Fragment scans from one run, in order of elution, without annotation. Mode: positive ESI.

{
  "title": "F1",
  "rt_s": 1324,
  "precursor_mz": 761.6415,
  "data": {"184.076": 100, "185.071": 27, "186.080": 11, "743.794": 24}
}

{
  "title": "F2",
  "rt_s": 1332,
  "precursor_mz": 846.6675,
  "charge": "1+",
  "data": {"184.170": 5, "787.678": 45, "788.711": 100, "816.491": 10, "837.460": 4}
}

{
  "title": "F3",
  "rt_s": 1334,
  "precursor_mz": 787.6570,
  "data": {"184.038": 100, "185.096": 26, "186.042": 6, "768.761": 7, "769.794": 21}
}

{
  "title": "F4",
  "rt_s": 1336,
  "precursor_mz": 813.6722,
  "data": {"184.052": 100, "185.060": 20, "186.056": 5, "794.658": 12, "795.673": 18}
}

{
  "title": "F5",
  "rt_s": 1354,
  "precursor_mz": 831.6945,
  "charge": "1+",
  "data": {"184.063": 100, "813.743": 8, "831.701": 44}
}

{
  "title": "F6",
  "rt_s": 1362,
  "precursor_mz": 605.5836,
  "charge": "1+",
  "data": {"299.295": 62, "346.356": 53, "569.771": 5, "570.612": 65, "587.862": 8, "588.615": 100}
}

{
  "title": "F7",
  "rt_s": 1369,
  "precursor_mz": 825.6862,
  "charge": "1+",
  "data": {"184.022": 100, "765.698": 10, "766.672": 25, "795.974": 5, "796.714": 3, "807.809": 22}
}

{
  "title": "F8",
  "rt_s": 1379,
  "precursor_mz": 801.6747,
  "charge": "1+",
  "data": {"184.052": 100, "185.076": 17, "782.792": 11, "783.779": 8}
}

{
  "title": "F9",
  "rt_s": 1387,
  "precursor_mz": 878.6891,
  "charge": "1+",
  "data": {"184.057": 100, "185.061": 20, "186.056": 6, "695.710": 3, "818.695": 4, "819.786": 6}
}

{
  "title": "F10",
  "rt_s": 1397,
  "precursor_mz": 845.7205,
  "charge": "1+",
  "data": {"104.107": 8, "184.073": 100, "185.077": 8, "186.079": 5, "264.270": 8, "369.978": 4, "492.289": 4, "521.331": 13, "521.829": 14, "612.608": 13, "613.611": 6, "630.618": 5, "637.372": 3, "639.373": 3}
}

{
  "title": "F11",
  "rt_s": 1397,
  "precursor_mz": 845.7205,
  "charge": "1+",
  "data": {"184.070": 13, "521.230": 5, "530.220": 27, "531.238": 18, "630.684": 25, "631.718": 21, "754.032": 8, "786.356": 5, "807.059": 11, "815.960": 37, "816.731": 17, "827.766": 24, "836.457": 100, "837.215": 41}
}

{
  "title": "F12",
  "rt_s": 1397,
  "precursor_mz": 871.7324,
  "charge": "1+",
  "data": {"573.282": 5, "687.591": 6, "688.605": 40, "752.664": 8, "811.992": 39, "812.634": 100, "813.585": 60, "825.764": 8, "835.729": 12, "836.797": 6, "842.005": 6, "852.804": 9, "853.807": 33, "854.737": 7}
}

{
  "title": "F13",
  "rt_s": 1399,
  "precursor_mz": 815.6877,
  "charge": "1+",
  "data": {"184.090": 100, "185.058": 25, "186.093": 9, "797.745": 29}
}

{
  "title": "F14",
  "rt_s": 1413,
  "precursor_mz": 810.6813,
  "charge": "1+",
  "data": {"125.000": 3, "146.982": 13, "184.073": 100, "626.583": 41, "627.588": 48, "750.578": 13, "751.581": 19}
}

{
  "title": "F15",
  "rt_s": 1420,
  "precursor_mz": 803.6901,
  "data": {"184.055": 100, "185.060": 20, "186.081": 6, "679.721": 3, "743.631": 3, "784.775": 12, "785.810": 17, "803.700": 29}
}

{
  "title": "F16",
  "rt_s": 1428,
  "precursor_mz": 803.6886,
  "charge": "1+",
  "data": {"184.064": 100, "185.044": 17, "186.058": 3, "784.761": 15, "785.753": 9}
}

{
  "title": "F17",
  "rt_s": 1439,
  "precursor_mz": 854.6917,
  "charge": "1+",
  "data": {"125.000": 5, "184.073": 100, "185.077": 12, "186.078": 4, "854.696": 4}
}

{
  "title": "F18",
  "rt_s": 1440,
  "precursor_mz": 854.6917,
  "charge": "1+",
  "data": {"184.066": 100, "185.041": 12, "794.626": 13, "795.669": 14}
}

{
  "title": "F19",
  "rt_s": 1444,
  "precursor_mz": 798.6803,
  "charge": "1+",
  "data": {"184.073": 100, "185.077": 8, "264.268": 16}
}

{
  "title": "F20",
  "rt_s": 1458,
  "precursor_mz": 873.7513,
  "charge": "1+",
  "data": {"635.515": 59, "690.036": 49, "690.688": 26, "813.718": 35, "814.622": 51, "815.688": 56, "837.681": 61, "838.676": 35, "843.848": 22, "844.599": 23, "845.260": 18, "854.590": 24, "855.752": 100, "856.700": 64}
}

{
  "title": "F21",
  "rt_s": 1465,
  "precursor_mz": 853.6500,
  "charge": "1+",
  "data": {"184.060": 48, "670.673": 3, "671.691": 4, "713.757": 3, "794.748": 65, "795.717": 100, "825.027": 3, "836.779": 4, "837.663": 4}
}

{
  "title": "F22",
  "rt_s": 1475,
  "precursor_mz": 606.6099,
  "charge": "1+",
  "data": {"236.237": 36, "237.241": 29, "252.269": 12, "253.272": 12, "254.248": 9, "264.268": 90, "265.272": 100, "266.285": 28, "282.279": 23, "283.282": 22, "340.357": 14, "587.596": 9, "588.606": 18, "606.615": 10}
}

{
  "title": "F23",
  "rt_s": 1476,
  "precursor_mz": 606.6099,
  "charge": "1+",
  "data": {"236.244": 13, "237.241": 12, "264.277": 38, "265.291": 44, "266.277": 20, "282.275": 4, "283.310": 5, "340.384": 4, "341.364": 4, "575.672": 13, "576.643": 10, "586.760": 4, "587.672": 94, "588.615": 100}
}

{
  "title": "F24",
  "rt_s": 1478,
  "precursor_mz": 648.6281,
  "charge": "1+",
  "data": {"441.331": 6, "442.406": 16, "592.619": 5, "630.711": 100, "631.604": 4}
}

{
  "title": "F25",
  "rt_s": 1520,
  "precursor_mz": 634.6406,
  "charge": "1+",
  "data": {"252.269": 10, "253.272": 12, "254.275": 3, "264.268": 76, "265.272": 100, "266.277": 28, "282.279": 18, "283.282": 24, "284.285": 6, "368.389": 10, "369.392": 3, "616.638": 19, "634.642": 5}
}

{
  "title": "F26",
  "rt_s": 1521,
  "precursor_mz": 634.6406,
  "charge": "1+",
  "data": {"265.309": 40, "266.296": 18, "282.336": 4, "283.281": 4, "603.732": 7, "604.706": 11, "614.855": 3, "615.784": 52, "616.702": 100}
}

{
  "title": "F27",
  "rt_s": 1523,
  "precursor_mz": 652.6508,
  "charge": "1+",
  "data": {"133.086": 7, "266.284": 5, "280.299": 12, "283.262": 7, "284.295": 13, "286.274": 9, "297.278": 40, "298.310": 22, "309.280": 5, "311.294": 42, "316.322": 5, "354.374": 9, "616.637": 7, "634.649": 100}
}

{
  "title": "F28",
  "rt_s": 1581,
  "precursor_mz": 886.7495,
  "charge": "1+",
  "data": {"575.573": 100, "613.535": 4, "851.788": 8, "868.171": 4, "869.227": 12, "869.844": 68}
}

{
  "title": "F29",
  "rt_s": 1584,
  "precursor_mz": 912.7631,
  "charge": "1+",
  "data": {"599.629": 4, "601.546": 100, "603.559": 3, "613.501": 5, "615.535": 3, "877.800": 9, "895.795": 82}
}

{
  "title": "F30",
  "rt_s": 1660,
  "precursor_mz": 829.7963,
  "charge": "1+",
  "data": {"95.085": 6, "109.101": 3, "123.117": 4, "225.221": 10, "272.297": 9, "523.472": 45, "570.547": 100}
}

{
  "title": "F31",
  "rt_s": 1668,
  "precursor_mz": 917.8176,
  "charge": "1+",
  "data": {"563.593": 24, "577.851": 39, "578.567": 47, "599.626": 27, "619.549": 24, "637.573": 28, "647.609": 54, "661.781": 30, "725.547": 25, "787.617": 28, "857.761": 24, "880.527": 23, "900.057": 100, "900.905": 47}
}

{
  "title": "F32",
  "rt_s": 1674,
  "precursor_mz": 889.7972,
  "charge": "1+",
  "data": {"589.584": 62, "590.577": 100, "591.572": 35, "592.568": 67, "601.549": 55, "602.560": 98, "603.577": 14, "604.568": 24, "854.821": 10, "871.987": 11, "872.871": 93}
}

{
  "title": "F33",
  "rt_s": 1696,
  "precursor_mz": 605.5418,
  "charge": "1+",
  "data": {"319.397": 22, "320.382": 29, "321.399": 80, "322.384": 76, "339.417": 71, "340.399": 88, "341.382": 31, "512.586": 17, "530.624": 100, "531.583": 22, "548.655": 26}
}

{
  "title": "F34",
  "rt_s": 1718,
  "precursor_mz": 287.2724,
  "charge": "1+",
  "data": {"95.079": 17, "121.079": 22, "135.099": 56, "147.124": 25, "161.130": 48, "163.181": 14, "175.150": 100, "177.179": 25, "189.149": 48, "191.160": 36, "203.193": 62, "205.241": 29, "217.226": 45, "231.218": 61}
}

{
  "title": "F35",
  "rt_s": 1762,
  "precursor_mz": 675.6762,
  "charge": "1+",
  "data": {"305.253": 78, "306.240": 94, "307.241": 33, "370.441": 4, "675.673": 100}
}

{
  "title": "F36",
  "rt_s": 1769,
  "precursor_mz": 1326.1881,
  "data": {"471.734": 12, "673.709": 29, "983.510": 14, "1012.361": 11, "1137.860": 13, "1144.002": 20, "1154.595": 21, "1195.778": 15, "1198.119": 14, "1212.427": 25, "1238.916": 15, "1250.535": 17, "1262.855": 18, "1326.203": 100}
}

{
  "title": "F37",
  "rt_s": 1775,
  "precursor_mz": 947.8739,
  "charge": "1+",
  "data": {"575.515": 14, "576.518": 19, "577.527": 19, "578.586": 17, "604.538": 10, "647.622": 28, "648.602": 50, "649.665": 19, "650.640": 25, "673.656": 26, "674.654": 37, "676.646": 10, "930.971": 15, "947.867": 100}
}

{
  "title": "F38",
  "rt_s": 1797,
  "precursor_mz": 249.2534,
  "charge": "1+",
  "data": {"118.119": 31, "132.124": 100, "231.167": 10}
}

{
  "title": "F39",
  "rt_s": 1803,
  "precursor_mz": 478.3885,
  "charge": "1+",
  "data": {"347.278": 5, "391.340": 7, "393.211": 7, "405.331": 6, "417.292": 5, "418.223": 17, "419.236": 18, "420.231": 9, "421.157": 12, "443.241": 13, "459.517": 7, "460.384": 48, "461.260": 50, "478.395": 100}
}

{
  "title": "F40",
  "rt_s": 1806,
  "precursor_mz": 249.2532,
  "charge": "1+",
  "data": {"118.148": 32, "132.167": 100, "231.184": 13}
}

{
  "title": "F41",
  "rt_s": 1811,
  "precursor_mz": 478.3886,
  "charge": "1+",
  "data": {"391.291": 5, "393.030": 8, "417.426": 6, "418.255": 16, "419.206": 19, "420.175": 14, "421.109": 13, "433.480": 6, "443.346": 18, "459.505": 6, "460.382": 42, "461.302": 44, "469.358": 6, "478.392": 100}
}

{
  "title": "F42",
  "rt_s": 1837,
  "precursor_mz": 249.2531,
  "data": {"118.138": 30, "132.142": 100, "231.130": 11}
}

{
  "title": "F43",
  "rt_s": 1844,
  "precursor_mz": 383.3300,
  "data": {"157.160": 10, "163.149": 8, "247.272": 8, "251.253": 10, "253.168": 18, "295.197": 18, "301.317": 12, "309.259": 8, "323.217": 36, "325.217": 14, "327.134": 33, "347.240": 8, "365.325": 100, "366.349": 9}
}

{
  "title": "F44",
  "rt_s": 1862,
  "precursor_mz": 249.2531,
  "data": {"118.103": 30, "132.078": 100, "231.112": 12}
}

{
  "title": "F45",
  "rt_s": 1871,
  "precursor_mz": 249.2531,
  "data": {"118.123": 28, "132.091": 100, "231.165": 10}
}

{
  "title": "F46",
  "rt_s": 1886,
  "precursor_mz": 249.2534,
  "data": {"118.146": 31, "132.118": 100, "231.086": 10}
}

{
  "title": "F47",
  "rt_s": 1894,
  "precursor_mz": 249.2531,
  "data": {"118.110": 26, "132.106": 100, "231.146": 11}
}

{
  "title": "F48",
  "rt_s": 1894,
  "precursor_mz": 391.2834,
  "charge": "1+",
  "data": {"113.089": 27, "114.123": 10, "148.990": 69, "150.028": 30, "167.030": 14, "168.074": 7, "261.227": 6, "262.201": 10, "279.191": 33, "280.166": 55, "357.259": 7, "374.398": 24, "375.191": 20, "391.289": 100}
}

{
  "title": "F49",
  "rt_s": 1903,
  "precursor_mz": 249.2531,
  "data": {"118.107": 28, "132.108": 100, "231.126": 11}
}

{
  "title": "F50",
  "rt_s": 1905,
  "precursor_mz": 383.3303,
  "data": {"123.162": 8, "137.042": 9, "225.221": 9, "251.100": 9, "253.173": 16, "295.162": 17, "301.222": 14, "309.214": 9, "323.166": 44, "325.179": 17, "327.100": 38, "339.000": 8, "365.267": 100, "366.256": 10}
}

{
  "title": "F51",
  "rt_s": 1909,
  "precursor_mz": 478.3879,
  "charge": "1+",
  "data": {"365.355": 6, "391.308": 6, "393.083": 6, "417.483": 7, "418.280": 17, "419.272": 20, "420.247": 9, "421.214": 10, "442.387": 7, "443.331": 8, "459.664": 11, "460.426": 34, "461.268": 43, "478.382": 100}
}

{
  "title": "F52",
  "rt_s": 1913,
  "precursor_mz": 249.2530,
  "data": {"118.108": 30, "132.100": 100, "231.135": 13}
}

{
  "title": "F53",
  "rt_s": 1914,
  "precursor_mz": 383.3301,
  "data": {"123.059": 9, "137.147": 9, "163.143": 10, "251.148": 9, "253.137": 20, "267.107": 8, "295.206": 17, "301.194": 11, "309.169": 10, "323.190": 29, "325.252": 11, "327.134": 38, "347.170": 9, "365.280": 100}
}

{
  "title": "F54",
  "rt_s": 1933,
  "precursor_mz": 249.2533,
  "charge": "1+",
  "data": {"132.137": 100, "231.224": 11, "249.255": 5}
}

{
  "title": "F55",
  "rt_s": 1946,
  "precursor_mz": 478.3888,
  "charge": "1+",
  "data": {"347.184": 15, "391.171": 15, "393.170": 18, "418.257": 46, "419.210": 42, "420.192": 25, "421.142": 27, "433.411": 27, "435.339": 14, "442.162": 16, "443.271": 24, "459.486": 22, "460.414": 87, "461.409": 100}
}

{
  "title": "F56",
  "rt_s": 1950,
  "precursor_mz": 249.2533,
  "data": {"118.100": 28, "132.108": 100, "231.153": 11}
}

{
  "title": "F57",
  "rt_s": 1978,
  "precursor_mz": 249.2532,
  "data": {"118.138": 30, "132.114": 100, "231.151": 11}
}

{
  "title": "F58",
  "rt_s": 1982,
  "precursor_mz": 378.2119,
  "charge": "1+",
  "data": {"97.064": 47, "98.925": 32, "99.044": 100, "107.087": 31, "109.101": 35, "141.166": 35, "164.216": 38, "176.868": 34, "215.166": 34, "318.205": 76, "342.202": 39, "360.109": 42, "360.257": 85, "360.282": 83}
}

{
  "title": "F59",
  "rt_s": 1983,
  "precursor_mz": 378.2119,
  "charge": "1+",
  "data": {"97.120": 10, "113.100": 12, "115.146": 14, "123.133": 14, "157.148": 15, "290.301": 9, "318.225": 37, "319.129": 23, "320.209": 17, "341.990": 11, "343.187": 24, "359.444": 13, "360.240": 100, "361.147": 69}
}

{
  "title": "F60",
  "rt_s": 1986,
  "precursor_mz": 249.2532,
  "data": {"118.130": 29, "132.127": 100, "231.154": 11}
}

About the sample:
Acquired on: LTQ Velos ETD
Study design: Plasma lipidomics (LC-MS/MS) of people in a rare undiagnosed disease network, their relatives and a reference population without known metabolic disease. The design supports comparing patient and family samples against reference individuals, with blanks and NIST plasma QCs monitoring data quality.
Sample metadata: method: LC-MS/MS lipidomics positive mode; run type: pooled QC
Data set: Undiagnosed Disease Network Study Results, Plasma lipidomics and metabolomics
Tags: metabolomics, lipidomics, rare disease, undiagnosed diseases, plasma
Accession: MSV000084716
